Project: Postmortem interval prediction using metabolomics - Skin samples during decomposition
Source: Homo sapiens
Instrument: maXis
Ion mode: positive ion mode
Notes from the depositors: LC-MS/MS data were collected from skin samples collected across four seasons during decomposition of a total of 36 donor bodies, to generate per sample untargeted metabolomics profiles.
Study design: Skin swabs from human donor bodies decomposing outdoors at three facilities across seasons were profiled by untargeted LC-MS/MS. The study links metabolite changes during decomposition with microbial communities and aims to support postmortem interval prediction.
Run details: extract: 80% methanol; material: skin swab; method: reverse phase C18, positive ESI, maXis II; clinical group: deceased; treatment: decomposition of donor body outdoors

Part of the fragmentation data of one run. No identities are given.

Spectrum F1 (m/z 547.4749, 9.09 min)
# mz, norm. int.
547.4686, 100
233.0719, 18
337.1061, 12
115.0746, 9
211.2062, 9
95.0899, 8
545.4393, 8
189.1568, 7
313.2545, 7
296.2098, 7

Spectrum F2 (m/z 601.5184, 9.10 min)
# mz, norm. int.
601.5205, 100
547.4429, 57
547.4726, 44
599.4736, 43
599.4446, 39
317.1740, 38
319.2104, 31
313.2736, 31
365.1292, 27
285.2375, 26

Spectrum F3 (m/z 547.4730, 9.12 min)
# mz, norm. int.
547.4694, 100
109.1032, 23
545.4724, 23
233.0820, 20
337.0944, 18
338.1198, 17
235.2401, 17
210.1284, 16
235.1685, 16
100.0754, 15

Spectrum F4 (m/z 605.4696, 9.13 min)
# mz, norm. int.
603.4591, 100
605.4720, 81
589.4687, 40
365.1224, 26
365.1410, 21
351.2626, 18
293.2145, 18
590.4861, 17
297.2742, 17
277.2111, 15

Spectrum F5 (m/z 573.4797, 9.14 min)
# mz, norm. int.
573.4857, 100
365.1384, 36
319.2292, 28
297.2203, 22
139.1134, 21
292.2214, 20
165.1634, 20
263.2304, 19
294.2059, 19
199.1578, 18

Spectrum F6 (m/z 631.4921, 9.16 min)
# mz, norm. int.
631.4910, 100
629.4808, 23
615.5013, 15
629.4293, 15
337.2703, 10
347.2193, 9
339.2946, 8
573.4908, 7
265.2542, 7
147.1200, 7

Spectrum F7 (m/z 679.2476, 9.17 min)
# mz, norm. int.
365.1365, 100
337.1042, 60
366.1480, 19
677.5325, 17
676.4952, 12
338.1106, 11
338.0697, 9
337.0686, 9
675.5320, 6
675.4971, 6

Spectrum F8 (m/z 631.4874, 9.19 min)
# mz, norm. int.
631.4875, 100
629.4659, 42
615.5091, 11
615.4808, 11
629.3766, 7
241.1899, 6
140.0665, 5
279.2408, 5
617.4754, 5
629.3353, 5

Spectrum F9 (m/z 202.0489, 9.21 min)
# mz, norm. int.
202.0468, 100
106.0382, 24
149.0989, 21

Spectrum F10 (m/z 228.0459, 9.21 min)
# mz, norm. int.
228.0489, 100
210.1517, 9

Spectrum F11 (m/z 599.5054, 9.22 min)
# mz, norm. int.
599.5070, 100
95.0814, 33
563.4696, 26
319.2290, 24
317.2091, 23
141.1247, 20
279.2086, 20
561.4936, 19
136.1027, 18
133.0984, 17

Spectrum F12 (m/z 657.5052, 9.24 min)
# mz, norm. int.
657.5046, 100
655.4844, 20
283.2585, 6
335.2619, 4
375.2560, 4
245.2223, 3
321.2758, 3
319.2086, 3
205.1527, 2
516.4031, 2
